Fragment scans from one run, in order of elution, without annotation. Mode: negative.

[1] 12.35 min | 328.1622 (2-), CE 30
(57.029,2%)
(57.770,2%)
(59.014,2%)
(68.541,8%)
(75.009,21%)
(79.170,2%)
(81.130,2%)
(85.029,12%)
(96.960,31%)
(97.442,3%)
(113.024,5%)
(122.574,2%)
(124.339,2%)
(176.894,2%)
(266.220,2%)
(310.210,5%)
(319.156,3%)
(328.162,100%)
(435.065,2%)
(481.301,19%)
(482.302,7%)
(581.314,5%)

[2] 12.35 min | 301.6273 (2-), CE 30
(50.670,1%)
(54.817,1%)
(68.074,2%)
(68.078,6%)
(76.022,2%)
(79.957,52%)
(80.965,2%)
(96.960,2%)
(97.440,4%)
(146.913,1%)
(157.714,1%)
(163.076,2%)
(179.320,1%)
(231.434,1%)
(238.293,1%)
(243.033,2%)
(301.627,100%)
(360.222,40%)
(361.224,7%)
(523.296,2%)

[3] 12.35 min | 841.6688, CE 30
(78.026,5%)
(81.905,6%)
(110.027,6%)
(124.101,5%)
(158.065,5%)
(174.858,6%)
(343.884,6%)
(391.285,28%)
(449.327,100%)
(450.330,19%)
(836.562,6%)

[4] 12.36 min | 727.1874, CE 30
(67.916,100%)
(147.879,14%)
(367.918,13%)
(431.512,12%)
(665.310,13%)
(687.331,15%)

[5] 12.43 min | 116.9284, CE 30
(54.076,17%)
(62.165,16%)
(64.546,15%)
(68.026,100%)
(74.140,15%)
(96.488,14%)
(97.437,33%)
(97.443,34%)
(108.664,16%)
(109.208,16%)

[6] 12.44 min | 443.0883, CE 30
(179.031,4%)
(187.035,5%)
(195.024,5%)
(199.036,23%)
(215.032,16%)
(219.042,39%)
(223.020,15%)
(233.042,7%)
(235.038,4%)
(239.049,12%)
(243.026,100%)
(244.029,8%)
(259.054,4%)
(263.004,4%)
(263.032,85%)
(264.036,5%)
(283.038,69%)
(284.042,6%)
(303.045,61%)
(304.048,4%)
(323.051,86%)
(324.054,6%)
(343.057,58%)
(363.063,37%)
(383.069,37%)
(403.075,12%)
(423.081,13%)
(443.088,64%)

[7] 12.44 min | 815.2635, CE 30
(85.911,71%)
(222.746,83%)
(281.731,88%)
(618.323,83%)
(772.752,100%)

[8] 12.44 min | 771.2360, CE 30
(58.169,86%)
(67.251,100%)
(98.864,86%)
(207.699,85%)
(292.454,99%)
(589.935,98%)

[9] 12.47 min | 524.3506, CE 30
(57.034,2%)
(61.978,2%)
(61.988,6%)
(78.959,68%)
(96.960,4%)
(140.012,78%)
(152.997,3%)
(313.026,2%)
(317.695,2%)
(506.351,2%)
(524.354,100%)

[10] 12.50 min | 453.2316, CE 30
(96.960,49%)
(407.280,84%)
(408.283,8%)
(453.231,100%)

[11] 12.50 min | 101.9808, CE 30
(57.626,22%)
(63.297,18%)
(63.878,20%)
(67.998,100%)
(68.002,34%)
(77.745,17%)
(97.441,69%)

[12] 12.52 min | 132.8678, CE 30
(64.856,93%)
(83.894,80%)
(101.584,96%)
(104.135,89%)
(112.064,100%)

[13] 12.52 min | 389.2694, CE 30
(389.165,1%)
(389.186,1%)
(389.269,100%)
(389.375,1%)

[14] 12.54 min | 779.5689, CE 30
(67.955,8%)
(67.959,5%)
(164.959,2%)
(389.218,4%)
(389.269,100%)
(389.322,3%)
(390.273,12%)
(772.850,2%)
(779.562,3%)

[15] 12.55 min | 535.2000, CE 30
(55.021,9%)
(96.960,14%)
(132.153,8%)
(177.092,9%)
(194.024,8%)
(227.817,10%)
(245.931,8%)
(289.936,10%)
(389.271,41%)
(445.200,39%)
(447.221,45%)
(489.320,10%)
(491.207,43%)
(514.515,9%)
(535.202,100%)

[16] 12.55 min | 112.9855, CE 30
(67.948,100%)
(73.399,14%)
(90.044,15%)
(90.213,18%)
(96.637,14%)
(97.437,34%)
(107.311,15%)

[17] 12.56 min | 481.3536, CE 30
(61.988,26%)
(96.960,100%)
(99.913,10%)
(194.055,11%)

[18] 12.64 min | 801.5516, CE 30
(56.927,32%)
(181.987,33%)
(308.695,32%)
(319.146,40%)
(341.676,34%)
(379.806,38%)
(389.269,100%)
(772.825,44%)
(779.457,40%)
(801.551,85%)

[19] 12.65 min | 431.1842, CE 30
(68.070,18%)
(68.074,7%)
(120.868,4%)
(149.001,4%)
(355.167,41%)
(385.178,27%)
(431.184,100%)

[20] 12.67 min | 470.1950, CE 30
(61.988,6%)
(84.009,100%)
(96.960,7%)
(120.079,4%)
(216.048,4%)
(355.169,12%)
(385.180,13%)
(386.946,12%)
(420.374,5%)

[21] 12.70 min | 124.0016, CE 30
(54.968,14%)
(67.801,44%)
(67.805,100%)
(77.937,19%)
(97.440,83%)
(119.585,14%)

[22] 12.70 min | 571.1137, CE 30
(61.988,16%)
(78.959,16%)
(152.996,37%)
(171.007,7%)
(223.001,7%)
(255.234,9%)
(259.860,6%)
(263.032,10%)
(267.043,19%)
(283.037,6%)
(287.049,27%)
(291.026,17%)
(291.202,6%)
(307.056,10%)
(311.032,47%)
(331.038,53%)
(333.060,7%)
(351.044,42%)
(371.050,41%)
(391.057,29%)
(411.063,43%)
(431.071,47%)
(451.074,30%)
(471.081,20%)
(491.085,15%)
(511.096,14%)
(551.106,7%)
(571.113,100%)

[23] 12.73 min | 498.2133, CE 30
(61.988,5%)
(84.009,100%)
(96.960,65%)
(372.212,6%)
(407.341,6%)

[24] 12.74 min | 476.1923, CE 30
(61.988,100%)
(74.034,7%)
(78.959,8%)
(96.960,11%)
(107.980,6%)
(200.789,7%)
(433.335,16%)

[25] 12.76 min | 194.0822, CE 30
(179.059,1%)
(194.082,100%)

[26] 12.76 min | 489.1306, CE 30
(61.988,26%)
(189.199,20%)
(284.978,26%)
(343.093,26%)
(489.130,100%)

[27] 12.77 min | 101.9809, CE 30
(56.181,16%)
(68.050,100%)
(83.262,16%)
(85.207,15%)
(97.441,50%)

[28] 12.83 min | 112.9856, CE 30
(69.502,100%)
(86.019,53%)
(97.440,73%)

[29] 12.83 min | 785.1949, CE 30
(121.029,100%)
(122.033,4%)
(165.019,3%)
(181.066,2%)
(209.045,72%)
(210.049,4%)
(225.056,2%)
(313.072,11%)
(357.061,3%)
(401.088,8%)
(785.194,15%)

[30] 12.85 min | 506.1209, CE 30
(61.988,100%)
(84.009,2%)
(96.960,3%)
(152.996,6%)
(241.217,19%)
(404.949,2%)
(438.261,9%)
(481.118,2%)

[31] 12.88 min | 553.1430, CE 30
(50.023,10%)
(57.930,9%)
(67.914,75%)
(88.948,8%)
(95.008,9%)
(96.960,17%)
(192.863,9%)
(221.244,11%)
(238.278,9%)
(269.041,10%)
(329.056,12%)
(354.196,11%)
(387.100,43%)
(407.105,13%)
(553.141,100%)

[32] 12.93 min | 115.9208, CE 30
(65.785,94%)
(75.525,99%)
(78.883,93%)
(99.545,100%)

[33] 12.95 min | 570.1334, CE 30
(61.988,100%)

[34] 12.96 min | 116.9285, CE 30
(54.002,82%)
(57.117,87%)
(64.821,94%)
(66.571,86%)
(71.310,100%)
(74.034,83%)
(85.165,89%)
(90.009,93%)
(109.164,100%)

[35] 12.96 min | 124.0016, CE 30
(53.297,72%)
(67.288,68%)
(80.266,70%)
(110.848,100%)

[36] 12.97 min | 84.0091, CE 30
(50.381,100%)
(72.967,97%)
(73.248,97%)
(73.733,86%)

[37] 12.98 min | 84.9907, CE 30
(70.280,81%)
(70.437,100%)

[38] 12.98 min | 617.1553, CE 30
(96.999,13%)
(133.868,14%)
(140.837,13%)
(153.019,16%)
(173.986,15%)
(273.032,16%)
(315.090,17%)
(367.954,16%)
(373.065,17%)
(393.987,16%)
(427.125,16%)
(431.105,40%)
(432.000,16%)
(451.112,39%)
(575.499,15%)
(617.152,100%)

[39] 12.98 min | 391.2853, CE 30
(373.275,1%)
(391.285,100%)

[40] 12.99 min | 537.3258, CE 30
(61.988,1%)
(67.987,4%)
(67.991,2%)
(161.184,1%)
(204.038,1%)
(391.287,3%)
(445.205,11%)
(454.312,1%)
(463.215,45%)
(464.219,5%)
(477.194,2%)
(481.225,2%)
(491.210,11%)
(492.214,2%)
(509.219,4%)
(526.307,1%)
(537.326,100%)

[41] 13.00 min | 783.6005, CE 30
(391.285,100%)
(392.288,12%)
(409.295,7%)
(783.600,9%)

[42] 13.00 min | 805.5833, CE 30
(67.912,5%)
(391.285,78%)
(392.288,11%)
(409.295,6%)
(413.267,6%)
(805.582,100%)

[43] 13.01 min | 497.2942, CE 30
(96.960,100%)
(413.267,5%)
(497.293,98%)

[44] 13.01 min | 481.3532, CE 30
(61.988,4%)
(67.998,13%)
(68.002,14%)
(89.024,12%)
(96.863,4%)
(96.960,6%)
(152.995,23%)
(162.957,4%)
(171.006,4%)
(413.269,16%)
(481.355,100%)

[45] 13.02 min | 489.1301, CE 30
(61.988,41%)
(183.077,100%)
(344.164,36%)
(477.990,44%)
(489.126,75%)

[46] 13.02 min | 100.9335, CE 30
(60.491,13%)
(63.536,14%)
(73.210,14%)
(87.103,16%)
(87.710,13%)
(97.438,100%)

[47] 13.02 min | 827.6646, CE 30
(391.285,100%)
(392.289,15%)
(409.295,11%)
(827.665,4%)

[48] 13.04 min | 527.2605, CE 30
(51.032,6%)
(58.987,5%)
(75.983,5%)
(79.957,35%)
(84.009,6%)
(96.960,8%)
(112.985,31%)
(149.060,10%)
(229.017,25%)
(339.327,5%)
(391.285,65%)
(459.272,100%)
(460.276,14%)
(516.348,5%)
(521.777,5%)

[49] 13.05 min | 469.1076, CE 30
(153.932,33%)
(238.105,37%)
(241.218,100%)
(320.024,38%)
(405.957,36%)
(427.327,34%)

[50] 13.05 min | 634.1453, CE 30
(57.034,3%)
(61.988,100%)
(67.935,17%)
(97.946,3%)
(201.922,2%)
(250.952,3%)
(270.921,3%)
(413.267,4%)
(415.056,4%)

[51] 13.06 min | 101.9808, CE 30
(68.035,88%)
(68.039,100%)
(95.323,25%)
(97.345,24%)
(97.441,83%)
(97.535,28%)

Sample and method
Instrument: Thermo Scientific Q Exactive Plus
